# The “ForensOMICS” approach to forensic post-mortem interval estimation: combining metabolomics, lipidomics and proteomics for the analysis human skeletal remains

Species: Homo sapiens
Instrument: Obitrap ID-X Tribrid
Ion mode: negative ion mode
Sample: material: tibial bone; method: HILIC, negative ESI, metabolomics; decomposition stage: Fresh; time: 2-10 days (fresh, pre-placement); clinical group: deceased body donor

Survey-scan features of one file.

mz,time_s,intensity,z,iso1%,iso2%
911.717,528,8.3e4,-,-,-
917.709,528,4.3e4,-,-,-
954.730,529,1.2e5,-,-,-
872.677,529,9.3e4,-,-,-
602.526,529,7.9e4,1,59,39
827.620,529,3.9e4,-,-,-
1041.716,529,1.2e5,1,68,-
514.891,529,7.9e4,-,-,-
986.694,529,6.2e4,-,-,-
629.545,529,5.1e4,-,-,-
1052.763,529,4.5e4,-,-,-
721.596,530,1.6e5,1,65,-
744.584,530,9.0e4,-,-,-
728.557,530,5.4e4,-,-,-
682.597,530,2.0e5,1,41,-
809.613,530,1.5e5,-,-,-
925.694,530,1.3e5,-,-,-
851.652,530,8.9e4,-,-,-
797.611,530,8.6e4,1,50,-
885.644,530,6.3e4,1,61,-
1077.776,530,6.1e4,-,-,-
712.607,530,6.0e4,-,-,-
928.713,530,5.9e4,-,-,-
873.681,530,5.7e4,-,-,-
726.384,530,4.6e4,-,-,-
719.567,530,4.4e4,-,-,-
1084.709,531,1.5e5,1,72,33
846.664,531,8.6e4,-,-,-
959.676,531,7.5e4,-,-,-
372.900,532,1.0e5,-,-,-
384.933,532,9.4e4,-,-,-
899.685,532,4.8e4,-,-,-
775.606,532,3.9e4,-,-,-
754.548,532,3.9e4,1,73,-
582.878,533,5.1e4,-,-,-
1052.722,533,4.6e4,-,-,-
1054.725,533,4.0e4,-,-,-
847.667,533,4.0e4,-,-,-
824.631,533,2.2e5,-,-,-
912.722,533,6.2e4,-,-,-
953.721,534,1.4e5,-,-,-
446.904,534,1.3e5,-,-,-
1059.767,534,1.1e5,1,63,-
814.639,534,7.2e4,-,-,-
1035.768,534,1.6e5,1,81,-
1058.700,534,1.2e5,-,-,-
452.921,534,6.0e4,-,-,-
791.604,534,4.8e4,-,-,-
841.627,534,4.5e4,-,-,-
1051.715,535,4.8e4,-,-,-
872.661,535,4.5e4,-,-,-
1077.737,536,5.9e4,-,-,-
1006.768,536,4.5e4,-,-,-
1040.702,536,5.0e4,-,-,-
614.526,536,4.4e4,-,-,-
936.716,537,7.2e4,-,-,-
931.614,537,5.7e4,-,-,-
1046.751,537,4.7e4,-,-,-
903.689,537,1.8e5,1,65,-
935.711,537,6.9e4,-,-,-
930.708,538,1.8e5,-,-,-
685.422,538,1.2e5,-,-,-
972.661,538,1.2e5,-,-,-
1055.616,538,1.1e5,1,51,-
980.747,538,1.1e5,-,-,-
874.661,538,9.2e4,-,-,-
752.610,538,8.1e4,-,-,-
1061.633,538,7.3e4,1,71,-
1123.604,538,6.2e4,-,-,-
511.174,538,5.8e4,-,-,-
1052.767,538,4.9e4,-,-,-
676.586,538,2.2e5,1,47,12
838.611,538,1.2e5,-,-,-
1057.753,538,1.2e5,-,-,-
915.630,538,1.2e5,1,50,42
747.611,538,7.7e4,1,45,-
930.615,538,5.8e4,-,-,-
909.640,538,5.6e4,-,-,-
761.567,538,4.1e4,-,-,-
833.612,539,1.3e5,1,58,-
909.700,539,9.0e4,-,-,-
790.404,539,4.2e4,1,57,-
959.674,539,4.1e4,-,-,-
870.668,540,8.1e4,-,-,-
798.611,540,5.3e4,-,-,-
771.631,540,2.0e5,1,61,-
650.570,540,1.3e5,-,-,-
883.686,541,1.8e5,1,46,26
1166.774,541,9.1e4,1,78,-
825.634,541,8.6e4,-,-,-
1029.600,541,8.1e4,1,60,-
527.288,541,5.9e4,-,-,-
769.620,541,5.5e4,-,-,-
908.684,541,4.8e4,-,-,-
737.591,541,4.6e4,-,-,-
871.668,541,4.5e4,-,-,-
945.641,541,4.1e4,1,86,-
961.613,542,2.3e5,1,54,-
967.629,542,2.1e5,1,54,-
1035.620,542,5.1e4,-,-,-
867.651,542,2.2e5,-,-,-
914.699,542,1.2e5,1,92,-
921.595,542,8.0e4,1,77,-
1123.911,542,7.2e4,1,87,-
927.613,542,6.9e4,1,51,-
934.699,542,6.8e4,-,-,-
889.615,542,6.6e4,1,64,48
651.574,542,6.3e4,-,-,-
773.633,542,4.7e4,-,-,-
618.351,542,4.1e4,-,-,-
863.658,543,2.2e5,1,62,-
774.485,543,2.1e5,1,47,-
827.615,543,8.3e4,1,56,72
935.713,543,7.4e4,-,-,-
1129.728,543,6.4e4,-,-,-
933.696,543,6.1e4,-,-,-
481.329,543,4.5e4,-,-,-
886.645,543,4.0e4,-,-,-
1098.704,544,4.5e4,-,-,-
845.648,544,5.0e4,-,-,-
832.450,544,4.5e4,1,75,49
1058.756,545,8.4e4,-,-,-
916.703,545,6.2e4,-,-,-
909.658,545,5.5e4,-,-,-
1078.740,545,4.8e4,-,-,-
897.698,545,1.6e5,-,-,-
960.716,545,1.2e5,-,-,-
1066.728,545,5.9e4,-,-,-
1123.714,545,4.9e4,-,-,-
1044.777,546,8.4e4,-,-,-
917.705,546,6.9e4,-,-,-
1051.713,546,6.5e4,-,-,-
907.681,547,5.6e4,-,-,-
700.607,547,5.3e4,-,-,-
683.526,547,1.8e5,1,37,-
1042.760,547,1.2e5,-,-,-
1005.768,547,8.5e4,-,-,-
639.518,547,8.1e4,1,59,-
1038.735,547,5.9e4,-,-,-
936.719,547,4.9e4,-,-,-
955.708,548,2.1e5,-,-,-
665.534,548,1.8e5,1,49,-
959.713,548,1.5e5,-,-,-
1006.764,548,1.2e5,-,-,-
655.506,548,1.1e5,1,54,37
1081.708,548,1.1e5,1,68,-
881.666,548,9.4e4,1,49,-
1087.723,548,8.5e4,-,-,-
759.612,548,7.2e4,-,-,-
682.527,548,6.6e4,-,-,-
885.644,548,5.9e4,-,-,-
910.705,548,5.8e4,-,-,-
890.675,548,5.3e4,-,-,-
767.579,548,4.7e4,-,-,-
709.541,548,1.5e5,1,49,-
841.638,548,1.4e5,1,58,-
836.659,548,1.2e5,-,-,-
918.707,548,4.6e4,-,-,-
708.544,548,4.0e4,-,-,-
821.613,548,4.0e4,-,-,-
1104.715,549,5.4e4,-,-,-
1062.747,550,1.7e5,-,-,-
1037.733,550,8.9e4,-,-,-
626.570,550,4.6e4,-,-,-
1041.756,550,1.6e5,-,-,-
901.673,550,1.5e5,1,61,-
1020.780,550,1.4e5,-,-,-
696.612,550,1.2e5,1,45,-
868.657,550,1.2e5,-,-,-
1034.712,550,1.1e5,-,-,-
962.733,550,9.8e4,-,-,-
953.703,550,9.7e4,-,-,-
844.637,550,8.7e4,-,-,-
1083.724,550,7.0e4,-,-,-
1103.710,550,6.6e4,-,-,-
1124.914,550,6.4e4,-,-,-
714.416,550,6.2e4,-,-,-
927.613,550,5.6e4,1,75,-
1101.696,550,4.0e4,-,-,-
1023.754,551,2.2e5,1,92,-
922.656,551,1.1e5,1,61,-
596.560,551,8.8e4,-,-,-
1097.700,551,5.2e4,-,-,-
927.687,552,1.4e5,1,60,-
1057.710,552,6.4e4,1,81,-
896.641,552,1.7e5,1,40,-
1063.754,552,9.5e4,1,54,-
818.623,553,7.6e4,1,66,45
919.761,553,4.7e4,-,-,-
1077.779,553,3.9e4,-,-,-
1004.721,553,1.8e5,-,-,-
1033.709,553,1.5e5,-,-,-
1049.788,553,1.0e5,1,78,-
898.702,553,9.1e4,-,-,-
1087.722,553,8.8e4,-,-,-
749.628,553,4.8e4,-,-,-
1047.754,555,1.6e5,1,31,-
693.538,555,9.3e4,-,-,-
1088.724,555,5.1e4,1,98,-
726.385,555,3.9e4,-,-,-
1113.736,555,9.6e4,-,-,-
1107.722,555,8.9e4,1,70,53
1091.739,555,5.0e4,1,95,-
644.380,555,4.4e4,-,-,-
1052.771,555,4.2e4,-,-,-
1059.728,556,2.4e5,-,-,-
629.545,556,1.6e5,-,-,-
1065.725,556,8.5e4,-,-,-
707.560,556,6.9e4,-,-,-
1127.714,556,4.8e4,-,-,-
455.248,557,4.7e4,-,-,-
630.541,557,1.2e5,1,44,-
1044.736,557,1.0e5,-,-,-
1114.740,557,5.8e4,-,-,-
1060.732,558,1.4e5,-,-,-
706.558,558,1.2e5,-,-,-
674.607,558,1.2e5,1,44,-
752.548,558,8.6e4,-,-,-
836.657,558,8.2e4,-,-,-
839.618,558,4.0e4,-,-,-
707.592,558,2.4e5,1,42,-
758.589,558,2.2e5,1,41,16
804.579,558,1.2e5,1,61,-
700.607,558,7.4e4,1,35,-
729.613,558,6.3e4,1,61,-
677.582,558,4.2e4,-,-,-
644.594,559,5.8e4,1,49,-
889.676,559,4.2e4,-,-,-
1043.731,560,1.4e5,-,-,-
1036.773,560,7.9e4,-,-,-
779.638,560,6.7e4,1,46,-
899.705,560,6.6e4,-,-,-
670.597,560,6.6e4,-,-,-
825.643,560,6.5e4,1,37,-
1040.745,560,4.0e4,-,-,-
778.563,560,7.2e4,1,65,-
1048.738,560,4.9e4,-,-,-
648.591,560,4.9e4,-,-,-
1071.765,560,4.6e4,-,-,-
732.574,561,1.3e5,-,-,-
733.580,561,1.2e5,-,-,-
852.661,561,9.9e4,1,36,-
975.628,561,7.5e4,1,56,-
1021.721,561,6.9e4,-,-,-
969.698,561,3.9e4,-,-,-
1004.779,561,2.0e5,-,-,-
656.559,561,1.5e5,1,37,-
900.692,561,6.8e4,-,-,-
703.597,561,5.9e4,-,-,-
785.647,561,5.8e4,1,65,-
981.644,561,5.3e4,-,-,-
1077.774,561,4.3e4,-,-,-
955.739,562,1.5e5,-,-,-
953.706,562,1.1e5,1,69,-
1068.737,562,4.8e4,1,101,-
837.653,562,4.6e4,-,-,-
1037.783,562,7.7e4,-,-,-
980.733,562,4.8e4,-,-,-
841.631,563,3.9e4,-,-,-
811.628,565,5.7e4,-,-,-
1076.762,565,5.4e4,-,-,-
1043.773,565,1.5e5,-,-,-
867.647,565,1.4e5,1,59,38
1028.779,565,1.4e5,-,-,-
937.733,565,9.7e4,1,64,-
1085.743,565,4.6e4,-,-,-
881.705,566,1.2e5,1,53,24
1061.785,566,5.8e4,-,-,-
1067.733,566,5.9e4,-,-,-
1073.782,566,4.6e4,-,-,-
830.669,567,5.8e4,-,-,-
1038.788,567,4.1e4,-,-,-
1044.776,567,9.2e4,-,-,-
819.669,568,1.1e5,1,63,-
1045.787,569,1.1e5,-,-,-
963.749,569,8.8e4,-,-,-
915.693,569,6.1e4,1,30,-
940.752,569,5.5e4,-,-,-
1041.712,569,5.4e4,-,-,-
723.612,569,5.4e4,-,-,-
368.888,569,4.7e4,-,-,-
1014.775,569,4.3e4,-,-,-
1074.785,569,4.1e4,-,-,-
913.691,569,3.9e4,-,-,-
893.663,569,2.0e5,1,69,-
740.639,569,1.2e5,1,56,19
1012.770,569,1.2e5,-,-,-
874.695,569,9.0e4,1,66,-
891.691,569,4.2e4,-,-,-
730.610,570,4.8e4,-,-,-
939.749,570,1.1e5,-,-,-
713.413,570,8.5e4,-,-,-
1086.727,571,1.7e5,1,57,21
700.599,571,9.2e4,1,53,43
956.646,571,4.9e4,-,-,-
749.628,571,6.4e4,1,44,-
832.642,571,6.0e4,-,-,-
910.657,572,5.9e4,-,-,-
668.573,573,2.4e5,1,52,36
637.587,573,2.3e5,1,47,-
684.612,573,2.1e5,1,47,13
452.921,573,8.1e4,-,-,-
708.613,573,7.7e4,1,52,-
693.621,573,7.1e4,1,41,-
919.672,573,6.5e4,-,-,-
747.595,573,5.1e4,-,-,-
987.747,573,4.4e4,-,-,-
983.751,574,1.4e5,-,-,-
695.592,574,9.0e4,1,47,-
847.687,574,6.7e4,1,52,-
576.861,574,6.5e4,-,-,-
920.676,574,6.3e4,-,-,-
746.589,574,6.0e4,-,-,-
825.644,574,4.1e4,1,53,-
1064.763,574,6.0e4,-,-,-
720.557,574,4.5e4,-,-,-
885.704,575,2.1e5,1,53,17
636.591,575,4.9e4,-,-,-
1037.735,575,4.3e4,-,-,-
1063.758,576,8.5e4,-,-,-
642.558,576,1.8e5,1,47,35
997.780,576,1.7e5,-,-,-
682.596,576,1.1e5,1,34,-
704.618,576,7.4e4,1,46,-
714.623,576,6.8e4,1,48,-
720.571,576,6.7e4,-,-,-
1035.726,576,4.3e4,-,-,-
1017.799,578,1.9e5,1,69,-
872.680,579,1.1e5,1,46,-
917.647,579,1.1e5,1,51,-
839.659,579,7.6e4,1,59,-
865.674,579,6.0e4,-,-,-
1059.769,579,5.0e4,-,-,-
1039.740,579,4.4e4,-,-,-
831.654,579,4.4e4,-,-,-
681.612,579,4.3e4,-,-,-
1126.623,579,3.9e4,-,-,-
1047.765,579,1.8e5,1,63,-
1057.633,579,1.2e5,1,52,-
973.666,579,9.7e4,1,62,-
1063.649,579,7.9e4,1,67,-
891.689,579,6.5e4,1,66,-
1013.773,579,6.3e4,-,-,-
1046.794,579,6.0e4,-,-,-
841.564,579,5.8e4,-,-,-
876.676,579,5.1e4,-,-,-
998.783,579,4.8e4,-,-,-
931.615,579,4.7e4,-,-,-
819.669,580,1.6e5,1,54,17
1077.819,580,7.1e4,1,72,-
1125.619,581,4.5e4,-,-,-
853.672,581,4.3e4,-,-,-
971.759,581,8.2e4,-,-,-
1075.800,581,5.4e4,-,-,-
1029.789,582,1.2e5,-,-,-
1022.790,582,1.2e5,-,-,-
771.636,582,4.7e4,-,-,-
1051.796,582,7.5e4,-,-,-
648.591,584,4.7e4,1,38,-
917.706,585,1.5e5,1,69,-
899.713,585,8.5e4,-,-,-
576.862,585,6.7e4,-,-,-
681.506,585,5.4e4,-,-,-
582.878,585,5.8e4,-,-,-
945.737,585,5.8e4,-,-,-
711.557,585,4.1e4,-,-,-
1062.747,586,4.7e4,-,-,-
1007.799,586,6.3e4,-,-,-
1033.746,586,5.5e4,-,-,-
1079.829,586,4.4e4,-,-,-
911.743,587,6.7e4,-,-,-
944.726,588,8.2e4,-,-,-
744.626,588,6.4e4,1,47,35
877.553,588,5.1e4,-,-,-
1024.753,588,4.1e4,-,-,-
927.737,588,1.2e5,-,-,-
1053.800,588,6.0e4,-,-,-
1052.799,588,5.2e4,-,-,-
436.875,588,5.1e4,-,-,-
781.568,588,3.9e4,-,-,-
924.672,589,2.3e5,1,35,-
846.656,589,1.8e5,1,67,44
724.644,589,1.2e5,1,40,-
759.522,589,9.1e4,-,-,-
654.602,589,8.9e4,1,30,-
1030.795,589,7.6e4,-,-,-
797.592,589,6.8e4,-,-,-
900.718,589,5.6e4,-,-,-
803.593,589,4.1e4,-,-,-
874.707,589,1.3e5,-,-,-
508.874,589,1.1e5,-,-,-
878.555,589,4.3e4,-,-,-
1086.746,589,4.1e4,1,94,-
869.661,590,1.1e5,1,50,44
786.626,590,9.6e4,1,55,-
828.591,590,7.4e4,-,-,-
1104.793,590,4.4e4,-,-,-
759.612,590,4.2e4,-,-,-
920.597,590,4.1e4,1,54,-
992.655,590,4.0e4,-,-,-
